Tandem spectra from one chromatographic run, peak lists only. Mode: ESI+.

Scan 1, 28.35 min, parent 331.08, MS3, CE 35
145.062:24 159.004:13 203.071:5 244.163:13 260.079:19 285.196:8 295.208:5 303.207:37 313.128:100 313.828:7

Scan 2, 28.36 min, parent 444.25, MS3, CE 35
185.070:7 242.130:11 260.030:5 300.020:5 313.130:10 316.117:5 398.298:35 408.142:30 416.310:11 426.352:100

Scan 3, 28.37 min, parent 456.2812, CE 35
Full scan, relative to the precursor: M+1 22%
244.107:100

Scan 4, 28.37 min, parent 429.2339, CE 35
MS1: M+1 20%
245.058:100 328.309:5

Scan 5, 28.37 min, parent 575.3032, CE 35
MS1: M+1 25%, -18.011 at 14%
217.108:8 227.117:6 313.108:6 331.183:20 342.240:8 349.235:27 425.209:11 443.260:81 557.298:100 558.332:17

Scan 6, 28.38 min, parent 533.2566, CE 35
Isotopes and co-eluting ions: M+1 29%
315.174:16 316.196:9 334.229:16 384.126:37 402.221:65 405.246:11 417.426:4 497.156:7 515.238:100 524.419:7

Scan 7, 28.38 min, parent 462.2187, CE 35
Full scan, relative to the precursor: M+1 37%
159.054:12 186.984:6 260.121:8 303.238:7 313.197:17 331.141:100 408.159:9 426.261:29 443.534:20 444.262:75

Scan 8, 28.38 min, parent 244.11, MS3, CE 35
130.071:9 147.037:100 226.237:11 227.096:96

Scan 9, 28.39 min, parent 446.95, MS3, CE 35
304.523:15 316.560:41 437.832:100

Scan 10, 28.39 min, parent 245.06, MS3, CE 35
69.960:10 115.924:6 147.999:94 199.209:22 227.026:100

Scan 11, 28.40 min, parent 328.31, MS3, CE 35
279.285:10 284.282:15 292.229:100 292.873:37

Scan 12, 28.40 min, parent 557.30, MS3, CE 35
227.095:5 285.113:5 331.202:100 443.313:4 444.394:8 539.496:13 540.419:20

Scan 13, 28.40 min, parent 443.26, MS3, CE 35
199.115:16 217.034:100 227.010:29 330.107:20 342.194:39 415.212:8 425.212:25

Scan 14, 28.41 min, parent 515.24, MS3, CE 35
316.027:19 341.218:27 369.181:28 387.154:51 402.342:25 444.372:24 451.302:37 469.404:41 479.186:65 497.276:100

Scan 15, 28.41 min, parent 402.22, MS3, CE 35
199.992:5 274.191:19 331.203:9 355.971:5 367.306:10 373.905:5 384.223:100

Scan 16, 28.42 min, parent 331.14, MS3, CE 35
144.952:14 158.996:11 203.147:6 242.041:7 244.200:9 260.133:20 285.186:8 295.157:6 303.197:22 313.179:100

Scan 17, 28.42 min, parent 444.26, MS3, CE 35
242.175:5 295.070:6 313.167:28 331.405:7 355.077:5 380.162:9 398.289:47 408.170:31 416.332:9 426.217:100

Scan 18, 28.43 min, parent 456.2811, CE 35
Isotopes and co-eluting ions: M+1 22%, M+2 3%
244.098:100

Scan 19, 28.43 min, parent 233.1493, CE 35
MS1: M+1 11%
132.054:15 187.055:46 215.057:100

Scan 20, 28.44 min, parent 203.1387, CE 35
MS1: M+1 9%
131.970:100 157.058:45 184.928:46

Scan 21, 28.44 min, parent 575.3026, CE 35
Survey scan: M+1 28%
217.000:9 227.022:6 313.144:5 331.224:20 342.243:10 349.196:30 425.352:8 443.232:85 557.306:100 558.326:19

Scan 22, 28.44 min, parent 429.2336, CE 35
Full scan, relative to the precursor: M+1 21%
245.098:100

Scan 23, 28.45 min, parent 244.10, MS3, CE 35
129.971:13 147.053:100 226.159:11 227.060:91

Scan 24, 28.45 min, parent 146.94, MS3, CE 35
129.999:100

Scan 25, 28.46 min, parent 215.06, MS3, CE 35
132.117:23 169.085:11 172.087:21 187.026:100 197.162:10

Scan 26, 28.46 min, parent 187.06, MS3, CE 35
85.965:12 101.007:54 126.121:5 142.163:11 143.121:100 169.105:13

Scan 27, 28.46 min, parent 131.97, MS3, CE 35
86.027:100

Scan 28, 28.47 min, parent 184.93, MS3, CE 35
157.049:100

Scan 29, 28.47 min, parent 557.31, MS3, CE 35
244.180:4 285.156:5 313.130:6 331.218:100 444.271:8 522.350:4 539.287:8 540.347:22

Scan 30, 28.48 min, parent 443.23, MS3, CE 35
171.060:5 199.086:10 217.131:100 227.065:16 330.064:17 342.241:21 415.466:7 425.235:17

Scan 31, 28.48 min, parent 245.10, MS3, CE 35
69.933:14 115.982:8 147.979:100 182.886:4 199.078:28 227.171:82

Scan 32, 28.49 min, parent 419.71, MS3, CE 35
226.336:28 291.233:32 300.135:21 346.386:14 371.651:16 376.476:50 398.214:10 411.268:100

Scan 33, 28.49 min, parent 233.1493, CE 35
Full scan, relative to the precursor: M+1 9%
73.877:7 132.025:15 187.080:46 215.052:100

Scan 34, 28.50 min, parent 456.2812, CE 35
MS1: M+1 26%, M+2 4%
244.127:100 245.204:11

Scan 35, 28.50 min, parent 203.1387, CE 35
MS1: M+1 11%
131.990:100 156.976:53 184.989:54

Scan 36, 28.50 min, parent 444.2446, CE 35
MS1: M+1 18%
203.106:62 214.176:9 242.057:38 426.301:100 427.180:66

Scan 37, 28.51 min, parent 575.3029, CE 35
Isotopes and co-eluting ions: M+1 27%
217.118:7 234.129:7 331.117:23 342.198:10 349.172:31 425.197:8 443.230:90 444.221:19 557.347:100 558.282:47

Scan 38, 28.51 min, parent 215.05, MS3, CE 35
131.958:8 169.110:13 172.129:9 187.064:100 197.207:9

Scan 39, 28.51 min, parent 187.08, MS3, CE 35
83.867:7 85.982:26 97.917:5 100.929:77 126.114:8 142.097:26 143.093:100 169.206:9

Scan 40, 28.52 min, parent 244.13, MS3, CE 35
130.076:11 146.960:100 226.187:11 227.075:100

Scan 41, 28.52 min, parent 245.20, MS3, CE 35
129.942:13 131.074:5 146.971:52 148.010:58 227.146:13 228.135:100

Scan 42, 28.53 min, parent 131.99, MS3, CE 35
85.955:100

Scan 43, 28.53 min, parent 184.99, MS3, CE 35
157.005:100

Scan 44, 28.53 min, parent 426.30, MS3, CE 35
196.060:47 203.131:4 224.140:100 321.194:4 408.309:7

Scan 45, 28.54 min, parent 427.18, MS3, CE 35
203.132:100 224.178:5 321.865:4 409.331:12

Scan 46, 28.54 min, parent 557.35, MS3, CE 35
227.107:4 285.209:6 331.220:100 444.252:7 539.342:14 540.370:16

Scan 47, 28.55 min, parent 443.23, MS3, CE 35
129.944:5 199.070:11 217.030:100 227.057:21 312.126:5 330.076:18 340.282:4 342.154:32 415.325:7 425.330:15

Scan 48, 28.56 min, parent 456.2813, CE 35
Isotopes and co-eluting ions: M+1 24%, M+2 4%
244.125:100 245.124:11

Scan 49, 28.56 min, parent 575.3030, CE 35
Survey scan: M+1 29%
217.102:8 234.061:8 331.161:22 342.185:9 349.172:34 425.242:8 443.265:92 444.293:21 557.357:100 558.288:46

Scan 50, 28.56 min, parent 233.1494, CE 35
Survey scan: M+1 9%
73.966:5 132.031:14 187.090:43 215.141:100

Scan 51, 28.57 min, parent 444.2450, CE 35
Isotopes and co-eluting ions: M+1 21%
197.107:5 203.066:62 214.116:11 224.092:5 242.097:38 426.254:100 427.211:66

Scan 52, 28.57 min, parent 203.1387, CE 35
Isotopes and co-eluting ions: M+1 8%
131.968:100 156.985:52 185.007:46

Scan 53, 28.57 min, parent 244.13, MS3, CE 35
130.015:13 146.970:100 226.221:12 227.057:100

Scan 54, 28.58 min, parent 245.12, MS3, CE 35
130.057:12 131.031:15 147.051:57 148.077:61 199.131:5 227.127:19 228.158:100

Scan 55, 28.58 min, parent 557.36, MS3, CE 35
227.134:5 285.043:7 313.148:5 331.148:100 444.377:8 539.258:9 540.366:17

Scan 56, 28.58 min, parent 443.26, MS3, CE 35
199.172:12 217.054:100 227.103:21 330.176:23 342.141:31 415.215:6 425.339:28

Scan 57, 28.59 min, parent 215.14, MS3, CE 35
132.021:7 169.072:6 172.092:20 187.061:100 196.995:8

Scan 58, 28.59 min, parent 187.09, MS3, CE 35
86.018:15 86.954:4 100.921:75 126.088:12 142.139:29 143.081:100 169.119:11

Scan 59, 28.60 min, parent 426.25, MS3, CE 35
196.139:39 224.095:100

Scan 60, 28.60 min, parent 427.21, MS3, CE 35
203.035:100 408.789:6 409.401:9

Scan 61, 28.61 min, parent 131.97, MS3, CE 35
85.884:100

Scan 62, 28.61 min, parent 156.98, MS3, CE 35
86.005:100

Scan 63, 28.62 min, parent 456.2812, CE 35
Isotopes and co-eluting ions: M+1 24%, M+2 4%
244.121:100 245.115:8

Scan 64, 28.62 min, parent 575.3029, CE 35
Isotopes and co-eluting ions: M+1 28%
217.029:7 234.167:6 331.137:23 342.202:9 349.149:36 425.203:8 443.234:91 444.268:20 557.314:100 558.296:45

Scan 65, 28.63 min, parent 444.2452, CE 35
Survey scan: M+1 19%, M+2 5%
203.060:61 214.272:10 242.055:37 246.200:4 426.263:100 427.218:69 435.461:4

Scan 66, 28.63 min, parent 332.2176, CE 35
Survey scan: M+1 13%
185.074:6 201.059:7 213.081:100 215.010:5 226.990:15 314.213:79 322.855:7

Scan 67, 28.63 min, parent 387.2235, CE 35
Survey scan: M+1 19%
187.102:5 203.128:100 254.033:8 272.113:6 369.181:10 370.320:7 378.000:8 378.882:4

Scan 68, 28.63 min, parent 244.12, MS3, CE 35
129.969:13 147.063:100 226.032:10 227.080:96

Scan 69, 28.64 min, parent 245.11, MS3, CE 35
130.021:7 146.938:51 148.050:59 228.034:100

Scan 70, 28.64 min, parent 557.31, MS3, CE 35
227.189:5 244.091:5 285.148:5 331.106:100 443.298:6 444.339:9 539.322:9 540.388:19

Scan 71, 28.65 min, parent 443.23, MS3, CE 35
171.016:4 199.166:11 217.117:100 227.063:24 312.110:4 330.210:25 342.186:27 398.206:4 415.251:7 425.200:24

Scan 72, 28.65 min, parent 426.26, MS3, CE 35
196.099:40 224.093:100

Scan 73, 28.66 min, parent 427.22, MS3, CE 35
203.123:100 322.187:7 408.444:4 409.234:14

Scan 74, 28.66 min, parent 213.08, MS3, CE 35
185.107:100

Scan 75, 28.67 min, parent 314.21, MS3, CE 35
167.026:11 201.047:71 217.190:4 243.267:100 267.939:5 271.306:14 297.268:10

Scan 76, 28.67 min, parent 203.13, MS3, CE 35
69.945:100 116.059:6 185.000:66

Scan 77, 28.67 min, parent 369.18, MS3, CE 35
156.232:6 185.071:100 198.734:8 223.078:31 254.122:14 280.218:52 298.241:5 308.018:51 323.077:7 325.278:19

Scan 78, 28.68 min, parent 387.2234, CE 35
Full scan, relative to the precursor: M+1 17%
187.132:7 203.099:100 254.053:13 272.072:11 280.180:4 369.219:14 370.182:8 381.026:7

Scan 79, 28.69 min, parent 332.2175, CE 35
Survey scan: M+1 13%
183.066:9 200.927:30 212.967:100 227.069:38 228.954:13 266.076:10 296.082:8 309.171:9 314.123:77 326.206:25

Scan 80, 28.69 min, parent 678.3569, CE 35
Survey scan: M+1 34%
235.040:11 244.090:27 407.364:7 435.336:60 441.349:5 459.308:29 460.308:9 478.359:100 660.392:10 661.442:5

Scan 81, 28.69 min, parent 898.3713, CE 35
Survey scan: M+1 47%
597.333:8 626.329:4 636.303:11 654.424:35 685.375:100 686.418:30 751.434:4 879.813:5 880.472:18 881.565:7

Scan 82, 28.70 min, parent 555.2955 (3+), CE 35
400.387:5 528.394:5 656.445:6 662.597:42 711.154:16 717.796:16 726.659:100 783.024:4

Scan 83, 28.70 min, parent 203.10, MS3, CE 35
69.872:100 185.070:33

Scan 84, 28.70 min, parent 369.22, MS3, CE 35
183.229:13 184.685:36 223.322:15 253.956:75 266.075:16 280.237:100 282.180:13 334.379:16 351.693:32 361.257:16

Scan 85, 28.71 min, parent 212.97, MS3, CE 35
86.028:8 185.058:100

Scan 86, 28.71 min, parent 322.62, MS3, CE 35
199.298:38 246.921:25 301.344:43 313.718:100

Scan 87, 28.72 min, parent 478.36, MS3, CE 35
227.147:5 235.209:27 244.172:100

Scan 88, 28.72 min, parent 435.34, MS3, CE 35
165.954:11 207.269:35 228.117:14 235.003:59 293.143:27 330.320:9 389.165:6 399.420:21 407.319:100 417.278:41

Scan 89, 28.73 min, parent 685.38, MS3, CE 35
424.323:24 452.404:55 473.369:47 521.380:26 539.390:69 557.419:27 588.259:66 650.384:26 667.397:100 668.392:76

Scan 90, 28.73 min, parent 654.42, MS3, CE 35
439.311:14 450.291:14 468.320:18 582.394:17 610.456:12 618.222:18 619.314:18 626.405:37 636.432:100 637.361:31

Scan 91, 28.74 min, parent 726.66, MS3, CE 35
539.394:21 540.311:4 605.096:6 614.188:11 662.579:100 663.455:5 708.921:6 709.536:9 717.581:37

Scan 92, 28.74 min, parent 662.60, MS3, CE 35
411.328:89 528.242:23 532.357:10 540.687:27 598.689:11 614.046:61 614.878:10 633.376:10 645.074:24 653.763:100

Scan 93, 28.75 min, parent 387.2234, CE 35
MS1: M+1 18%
187.125:8 203.065:100 254.107:16 271.949:11 369.168:9 370.149:4 378.002:5

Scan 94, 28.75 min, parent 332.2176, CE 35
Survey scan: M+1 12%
185.091:7 201.005:17 213.134:100 226.994:40 285.920:5 287.255:5 314.283:72 318.685:4 322.884:47 326.173:16

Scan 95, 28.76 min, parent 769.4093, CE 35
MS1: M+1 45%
557.351:100

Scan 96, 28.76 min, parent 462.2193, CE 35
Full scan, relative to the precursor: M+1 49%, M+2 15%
158.988:9 260.069:13 303.260:10 313.155:16 318.153:5 331.082:100 416.275:5 426.141:20 443.522:18 444.242:69

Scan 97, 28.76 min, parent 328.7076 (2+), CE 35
199.100:16 227.027:37 430.350:100 435.824:7

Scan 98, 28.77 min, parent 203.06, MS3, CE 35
69.973:100 98.099:4 115.837:10 185.114:63

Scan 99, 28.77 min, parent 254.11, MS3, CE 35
182.989:95 209.043:100 225.727:10

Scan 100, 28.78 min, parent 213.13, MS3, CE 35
185.123:100

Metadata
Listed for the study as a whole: food metagenome, blank sample
Instrument: LTQ-FT (Thermo Fisher Scientific)
This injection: food: Natto; organism: food metagenome
Project: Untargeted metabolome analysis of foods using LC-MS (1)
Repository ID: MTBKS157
